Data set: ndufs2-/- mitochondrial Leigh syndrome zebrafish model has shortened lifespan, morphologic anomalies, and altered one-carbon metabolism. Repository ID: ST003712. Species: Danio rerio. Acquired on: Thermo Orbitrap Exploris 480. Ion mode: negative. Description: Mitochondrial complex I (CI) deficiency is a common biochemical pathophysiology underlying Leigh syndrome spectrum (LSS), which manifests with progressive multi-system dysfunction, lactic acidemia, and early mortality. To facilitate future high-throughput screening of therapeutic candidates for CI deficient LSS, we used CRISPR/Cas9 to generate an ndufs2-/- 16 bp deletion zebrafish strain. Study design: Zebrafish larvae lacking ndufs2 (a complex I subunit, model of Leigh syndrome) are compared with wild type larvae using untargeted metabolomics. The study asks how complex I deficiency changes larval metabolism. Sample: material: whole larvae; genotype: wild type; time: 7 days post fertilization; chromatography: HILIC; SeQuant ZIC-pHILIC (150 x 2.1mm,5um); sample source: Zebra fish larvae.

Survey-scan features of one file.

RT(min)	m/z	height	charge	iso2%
6.94	732.822	1.2e5	2	-
6.97	203.020	5.4e5	-	-
6.97	236.043	5.1e5	-	-
6.97	768.889	2.1e5	2	-
6.97	246.110	1.9e5	-	-
6.97	670.320	1.6e5	2	-
6.97	202.084	1.6e5	-	-
6.97	273.121	1.4e5	-	-
6.97	344.147	1.3e5	-	-
6.97	171.078	1.2e5	-	-
6.99	211.029	1.9e6	1	-
6.99	338.110	1.5e6	1	-
6.99	214.066	1.2e6	1	-
6.99	486.714	3.1e5	2	-
6.99	293.115	1.8e5	-	-
6.99	406.695	1.5e5	-	-
6.99	170.997	1.5e5	-	-
6.99	178.055	1.2e5	-	-
7.01	233.031	7.3e5	-	-
7.01	168.078	5.5e5	-	-
7.01	205.083	4.4e5	-	-
7.01	145.062	2.2e5	-	-
7.01	345.215	2.0e5	-	-
7.01	192.088	1.7e5	-	-
7.01	323.020	1.4e5	-	-
7.04	102.056	2.0e6	1	-
7.04	181.072	8.6e5	-	-
7.04	236.005	3.9e5	-	-
7.04	94.981	2.7e5	-	-
7.04	201.041	2.5e5	-	-
7.04	152.996	2.3e5	-	-
7.04	576.788	2.1e5	2	-
7.04	315.204	2.0e5	-	-
7.04	294.102	1.7e5	-	-
7.04	814.397	1.6e5	-	-
7.04	163.062	1.4e5	-	-
7.04	894.438	1.2e5	-	-
7.04	210.932	1.2e5	-	-
7.04	319.098	1.1e5	-	-
7.06	254.016	1.9e6	1	-
7.06	208.986	1.8e6	-	-
7.06	171.067	1.5e6	1	-
7.06	173.094	4.8e5	-	-
7.06	217.049	4.7e5	-	-
7.06	274.130	3.9e5	-	-
7.06	545.272	3.4e5	2	-
7.06	387.189	2.4e5	-	-
7.06	100.004	2.2e5	-	-
7.06	219.046	2.1e5	-	-
7.06	300.040	1.7e5	-	-
7.06	178.063	1.4e5	-	-
7.09	294.084	3.7e5	-	-
7.09	241.095	1.9e5	-	-
7.09	154.948	1.5e5	-	-
7.09	252.066	1.4e5	-	-
7.09	193.099	1.4e5	-	-
7.09	272.173	1.3e5	-	-
7.09	189.077	1.2e5	-	-
7.11	172.958	7.3e5	-	-
7.11	315.070	5.8e5	-	-
7.11	252.078	5.0e5	-	-
7.11	259.130	5.0e5	-	-
7.11	735.851	3.3e5	-	-
7.11	632.327	2.2e5	-	-
7.11	296.082	1.9e5	-	-
7.11	220.083	1.9e5	-	-
7.11	132.031	1.9e5	-	-
7.11	492.264	1.5e5	-	-
7.11	736.353	1.5e5	-	-
7.11	773.384	1.4e5	-	-
7.11	449.155	1.3e5	-	-
7.11	127.077	1.2e5	-	-
7.11	91.030	1.1e5	-	-
7.11	639.771	1.1e5	-	-
7.13	287.126	1.6e6	1	-
7.13	253.071	1.0e6	-	-
7.13	334.078	9.9e5	-	-
7.13	217.109	9.5e5	1	-
7.13	149.046	6.8e5	-	-
7.13	159.067	5.2e5	-	-
7.13	175.073	3.9e5	-	-
7.13	278.089	3.9e5	-	-
7.13	181.029	3.2e5	-	-
7.13	192.052	2.4e5	-	-
7.13	386.121	2.2e5	-	-
7.13	350.051	1.9e5	-	-
7.13	403.074	1.4e5	-	-
7.13	662.996	1.2e5	-	-
7.16	527.138	1.1e6	1	-
7.16	105.020	6.4e5	-	-
7.16	543.112	3.2e5	-	-
7.16	207.040	3.1e5	-	-
7.16	693.347	3.1e5	-	-
7.16	242.052	2.8e5	-	-
7.16	212.024	2.3e5	-	-
7.16	217.038	2.2e5	-	-
7.16	444.102	1.9e5	-	-
7.16	506.153	1.9e5	-	-
7.16	386.242	1.7e5	-	-
7.16	459.116	1.6e5	-	-
7.16	692.845	1.5e5	-	-
7.16	262.094	1.3e5	-	-
7.16	458.227	1.3e5	-	-
7.16	442.086	1.2e5	-	-
7.18	310.033	1.5e6	1	37
7.18	784.152	8.8e5	1	-
7.18	239.078	8.2e5	-	-
7.18	702.323	4.0e5	2	-
7.18	292.087	2.9e5	-	-
7.18	459.140	2.6e5	-	-
7.18	585.097	2.2e5	-	-
7.18	221.082	1.9e5	-	-
7.18	383.115	1.9e5	-	-
7.18	327.124	1.6e5	-	-
7.18	806.346	1.6e5	-	-
7.18	446.098	1.5e5	-	-
7.18	432.138	1.3e5	-	-
7.18	1107.222	1.2e5	-	-
7.21	333.999	1.1e6	-	-
7.21	222.062	8.7e5	-	-
7.21	252.070	4.1e5	-	-
7.21	321.002	2.1e5	-	-
7.21	140.920	2.0e5	-	-
7.21	142.918	1.8e5	-	-
7.21	328.004	1.5e5	-	-
7.21	160.028	1.3e5	-	-
7.21	601.071	1.3e5	-	-
7.21	1013.962	1.2e5	-	-
7.21	305.082	1.2e5	-	-
7.21	343.210	1.1e5	-	-
7.23	80.917	1.3e6	-	-
7.23	332.001	1.1e6	-	-
7.23	288.051	7.8e5	-	-
7.23	994.997	7.4e5	2	-
7.23	98.967	5.1e5	-	-
7.23	326.007	4.0e5	-	-
7.23	164.039	3.6e5	-	-
7.23	200.024	2.8e5	-	-
7.23	290.048	2.6e5	-	-
7.23	996.502	2.3e5	-	-
7.23	244.167	1.9e5	-	-
7.25	258.983	2.2e6	1	106
7.25	96.970	1.9e6	-	-
7.25	366.110	1.9e6	1	55
7.25	275.055	1.7e6	-	-
7.25	189.041	7.1e5	-	-
7.25	208.935	4.4e5	-	-
7.25	215.037	3.9e5	-	-
7.25	319.007	2.6e5	-	-
7.25	219.035	2.6e5	-	-
7.25	857.378	2.2e5	2	-
7.25	319.004	2.2e5	-	-
7.25	782.685	1.8e5	-	-
7.25	404.198	1.7e5	-	-
7.25	176.981	1.6e5	-	-
7.25	361.008	1.4e5	-	-
7.25	402.236	1.2e5	-	-
7.25	832.394	1.1e5	-	-
7.28	130.062	1.7e6	-	-
7.28	273.110	1.5e6	1	-
7.28	92.928	9.0e5	-	-
7.28	94.925	7.8e5	-	-
7.28	427.127	5.8e5	1	-
7.28	283.030	5.7e5	-	-
7.28	234.062	5.5e5	-	-
7.28	108.902	5.3e5	-	-
7.28	330.061	5.0e5	-	-
7.28	227.001	4.4e5	-	-
7.28	197.808	3.5e5	-	-
7.28	162.839	3.3e5	-	-
7.28	162.041	2.9e5	-	-
7.28	247.119	2.9e5	-	-
7.28	189.004	2.8e5	-	-
7.28	246.058	2.5e5	-	-
7.28	254.934	2.0e5	-	-
7.28	232.094	2.0e5	-	-
7.28	239.060	1.9e5	-	-
7.28	693.849	1.9e5	-	-
7.28	252.936	1.8e5	-	-
7.28	426.131	1.8e5	-	-
7.28	1034.156	1.6e5	-	-
7.28	282.034	1.5e5	-	-
7.28	199.805	1.4e5	-	-
7.28	228.206	1.4e5	-	-
7.28	174.041	1.4e5	-	-
7.28	374.010	1.3e5	-	-
7.28	183.103	1.2e5	-	-
7.28	247.041	1.2e5	-	-
7.30	420.103	1.3e6	1	-
7.30	301.058	1.1e6	-	-
7.30	98.967	9.3e5	-	-
7.30	161.046	8.6e5	-	-
7.30	205.036	8.4e5	-	-
7.30	134.895	7.9e5	-	-
7.30	277.052	5.6e5	-	-
7.30	110.899	4.5e5	-	-
7.30	154.026	4.0e5	-	-
7.30	269.071	4.0e5	-	-
7.30	379.070	3.5e5	-	-
7.30	245.115	3.3e5	-	-
